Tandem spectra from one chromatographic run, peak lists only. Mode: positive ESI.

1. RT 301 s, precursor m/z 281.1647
151.0278; 100
150.0264; 85
149.0226; 62
281.1652; 32
207.0924; 20
206.0898; 6
122.0318; 5
121.0278; 4

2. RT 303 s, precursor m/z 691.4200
413.2648; 100
691.4108; 59
301.1406; 32

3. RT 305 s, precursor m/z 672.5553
672.5553; 100
655.4428; 29
432.3086; 20
521.3755; 16
520.3696; 6
386.2969; 5
353.2468; 4
387.2963; 4
414.3045; 4
239.2342; 4
547.0341; 3
503.3622; 3
119.0836; 3
120.0878; 3
393.2882; 2
654.4446; 2
655.5236; 2
502.3729; 2
503.3814; 2
396.2950; 2
394.2985; 2
307.2445; 2
385.2903; 2
335.2451; 2
239.2479; 1
325.2482; 1
317.2220; 1
503.3442; 1

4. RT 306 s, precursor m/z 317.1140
317.1166; 100
256.9625; 12
257.2648; 3
211.1414; 3
282.2542; 3
264.1648; 3
117.0691; 2
128.9477; 2
121.1035; 2
256.9848; 2
136.9312; 1
275.1525; 1

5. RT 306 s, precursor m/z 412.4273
412.4239; 100
395.3942; 34
59.0628; 14
395.3502; 8
324.3326; 5
395.4265; 5
301.1419; 5
323.3171; 4
88.1132; 4
367.3626; 3
297.2857; 3
219.2229; 3

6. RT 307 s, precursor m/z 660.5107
184.0715; 100
660.5103; 72
270.3136; 4

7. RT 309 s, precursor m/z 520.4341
520.4410; 100
88.1137; 67
503.3093; 20
377.1022; 11
518.7789; 6
479.0845; 5
503.2527; 4
502.3548; 4
443.2412; 4
419.1609; 4
133.0845; 4
503.3588; 3
502.3207; 3

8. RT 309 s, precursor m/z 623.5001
623.5008; 100
606.3219; 13
606.4263; 5
494.1953; 2
550.2506; 2
437.1320; 2
567.2655; 1
313.2786; 1
119.0869; 1
510.1904; 1
549.2573; 1
567.2386; 1
511.1816; 1
511.1971; 1
120.0906; 1
438.1253; 1
280.1197; 1
438.1457; 1
95.0841; 1

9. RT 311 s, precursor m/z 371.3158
59.0630; 100
268.9759; 73
129.0550; 61
353.3357; 44
353.3559; 26
166.9520; 25
69.0716; 23
147.0663; 23
101.0596; 22
354.3354; 21
268.2617; 19
266.9842; 18
111.0462; 17
88.1135; 17
259.1899; 11
298.9896; 9
356.2331; 9
353.2783; 9
241.1784; 8
354.3679; 8
310.8786; 7
282.2688; 6
266.8929; 6
285.2846; 6
355.0632; 5
354.2685; 5
354.3004; 5
123.1157; 5
83.0469; 5
156.1254; 5
270.1482; 5
143.0574; 5
113.1362; 4

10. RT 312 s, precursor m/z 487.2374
417.1591; 100
487.2373; 66
97.0776; 9
361.0957; 8
147.0213; 7
209.0837; 6
305.0312; 5
59.0623; 5
165.0320; 4

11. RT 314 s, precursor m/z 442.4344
442.4355; 100
59.0626; 50
425.4065; 10
425.3292; 5
425.3773; 5
397.3217; 4
88.1105; 4
384.3073; 3
375.3697; 2

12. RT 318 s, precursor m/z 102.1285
60.0471; 100
102.1281; 64
60.0831; 26

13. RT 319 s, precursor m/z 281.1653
151.0283; 100
150.0262; 80
149.0226; 62
281.1665; 32
207.0914; 19
206.0915; 7
121.0296; 5
122.0328; 4

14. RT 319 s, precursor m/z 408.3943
149.0222; 100
408.3920; 62
391.2824; 56
167.0336; 14
279.1594; 8

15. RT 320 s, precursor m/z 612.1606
612.1685; 100
355.0690; 63
281.0499; 56
297.0810; 34
595.1210; 18
223.0631; 18
373.0791; 12
267.0009; 8
207.0304; 8
595.3174; 7
371.0896; 5
299.0556; 5
595.3640; 4
577.5256; 4
595.3306; 3
297.1064; 3

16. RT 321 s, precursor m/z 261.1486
98.9743; 100
158.9918; 78
140.0033; 70
99.9841; 65
160.0383; 48
261.1468; 39
201.0631; 38
159.0244; 20
159.0444; 20
98.9851; 13
54.9840; 12
59.0682; 8
226.1791; 8

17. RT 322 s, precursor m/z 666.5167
621.3443; 100
608.4646; 91
666.5179; 16
649.3383; 5
184.0721; 4

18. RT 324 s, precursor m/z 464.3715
429.3715; 100
74.0991; 89
447.3576; 85
149.0202; 41
343.0159; 27
302.1573; 26
447.1298; 25
429.2925; 18
165.0873; 15
447.3298; 13
205.0844; 12
264.2731; 10
447.4059; 9
429.3434; 9
419.3120; 9
417.3403; 9
405.3039; 9
141.1601; 8
57.0729; 6
85.1045; 6
147.0732; 5

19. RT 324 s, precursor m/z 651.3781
651.3857; 100
595.3162; 37
159.0801; 12
253.1214; 9
539.2560; 9
215.1473; 8
231.0735; 6
287.1422; 5
271.2021; 3
163.1113; 3
521.4096; 3
539.2828; 3
175.0107; 2
539.2390; 2
309.1803; 2
483.1750; 2
219.1772; 2
107.0503; 2

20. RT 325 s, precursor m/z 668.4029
651.3824; 100
668.4080; 32
595.3214; 27
623.3448; 18
539.2588; 11
610.4655; 10
309.1813; 5
253.1253; 5
215.1443; 5
622.3510; 5
159.0799; 4

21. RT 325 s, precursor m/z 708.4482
708.4424; 100
88.1132; 11
621.3451; 8
649.4841; 2
525.5033; 1
430.2523; 1

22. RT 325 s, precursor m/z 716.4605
716.4604; 100
573.4885; 18
657.3879; 11
601.5121; 3
699.4865; 3
184.0735; 2
698.5322; 1
162.9542; 1
443.2612; 1
708.5614; 1
631.4611; 1

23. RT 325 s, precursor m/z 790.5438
790.5481; 100
605.5508; 82
647.4999; 17
601.5248; 7
773.5306; 6
732.5426; 5
184.0711; 4
649.5128; 4

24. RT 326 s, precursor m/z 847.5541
847.5557; 100
770.5098; 11
830.5202; 11
552.3424; 11
662.6102; 10
219.1747; 4
789.6195; 4
574.2470; 4
830.5599; 3
630.3120; 3
774.4739; 3
787.4294; 2
606.2768; 2
787.5215; 2
612.3575; 2
574.2718; 2
662.6474; 2
760.4349; 2
718.4119; 2
686.3922; 2
718.3837; 2
339.2961; 1
184.0709; 1
334.1681; 1
394.1942; 1
662.3338; 1
844.8450; 1
163.1102; 1
573.5118; 1
528.2437; 1
844.8840; 1
798.5272; 1
767.5605; 1
574.4976; 1
205.1609; 1

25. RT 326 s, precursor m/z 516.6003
516.6002; 100
499.3769; 2
456.2177; 2
457.2840; 1
125.1077; 1

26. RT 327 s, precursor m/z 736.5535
678.5039; 100
595.4700; 29
184.0724; 12

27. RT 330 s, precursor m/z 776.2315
776.2307; 100
371.0999; 28
355.0687; 25
445.1201; 16
741.2001; 15
429.0908; 14
281.0520; 11
503.1086; 10
341.0188; 8
297.0813; 5
223.0625; 4
519.1454; 4
266.9996; 3
389.1178; 3
415.0309; 2
207.0288; 1
725.1533; 1
184.0739; 1

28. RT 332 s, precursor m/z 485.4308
485.4305; 100
59.0624; 20
468.3969; 8
467.4413; 3
266.2734; 2
468.4503; 2
467.3504; 2
301.1404; 2
467.4626; 2

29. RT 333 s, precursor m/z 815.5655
815.5607; 100
219.1733; 16
184.0723; 7
233.1844; 5
798.5412; 4
757.5317; 3
797.6203; 3
626.5139; 2
599.5018; 2
806.5138; 2
797.6471; 2
630.5439; 2
798.5723; 1
728.5246; 1
757.4985; 1
635.5745; 1
798.5170; 1
797.5991; 1
742.4406; 1
630.5714; 1

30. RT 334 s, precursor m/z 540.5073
540.5099; 100
59.0627; 14
523.4368; 10
523.4048; 5
165.0900; 2
538.7466; 2
505.4592; 2
88.1122; 1
522.4831; 1

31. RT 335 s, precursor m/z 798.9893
391.2861; 100
149.0213; 28
613.5250; 18
167.0322; 8
184.0683; 5
780.6162; 5
618.5654; 4
615.5084; 4
261.1459; 4

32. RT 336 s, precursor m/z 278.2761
149.0241; 100
158.0121; 16
205.0854; 16
98.9765; 6
236.1752; 6

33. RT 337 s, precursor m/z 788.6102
788.6152; 100
603.5286; 40
184.0744; 11
602.5239; 6
601.5205; 4
730.5371; 4
647.4930; 3
770.5513; 2

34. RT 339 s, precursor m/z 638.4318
621.3093; 100
638.4324; 89
509.1861; 22
88.1125; 17
565.2476; 15
453.1209; 5

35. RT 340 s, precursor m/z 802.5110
219.1737; 100
220.1766; 70
785.5264; 53
729.4645; 12
203.1428; 5
799.9917; 4

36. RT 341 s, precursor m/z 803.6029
219.1740; 100
220.1774; 84
786.5317; 43
221.1801; 26
730.4668; 6

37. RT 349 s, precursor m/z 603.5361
603.5354; 100
473.3992; 34
585.4546; 18
472.4035; 7
394.3670; 4
396.3733; 3
471.3990; 3
395.3721; 2
265.2523; 2

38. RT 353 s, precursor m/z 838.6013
653.5456; 100
780.5532; 21
652.5331; 6
697.5123; 4

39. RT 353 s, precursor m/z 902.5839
902.5885; 100
603.5308; 75
627.5400; 12
601.5175; 9
885.7686; 5
604.5362; 5
602.5164; 5
605.5558; 4
717.6754; 3

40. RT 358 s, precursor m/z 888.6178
830.5651; 100
703.5614; 33
184.0732; 8

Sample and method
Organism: Mus musculus
Study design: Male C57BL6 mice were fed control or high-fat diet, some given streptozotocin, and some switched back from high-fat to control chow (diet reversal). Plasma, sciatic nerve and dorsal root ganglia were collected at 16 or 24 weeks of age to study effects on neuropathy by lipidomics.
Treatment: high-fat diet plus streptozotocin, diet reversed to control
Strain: C57BL/6
Material: sciatic nerve
Time: 24 weeks of age
Study: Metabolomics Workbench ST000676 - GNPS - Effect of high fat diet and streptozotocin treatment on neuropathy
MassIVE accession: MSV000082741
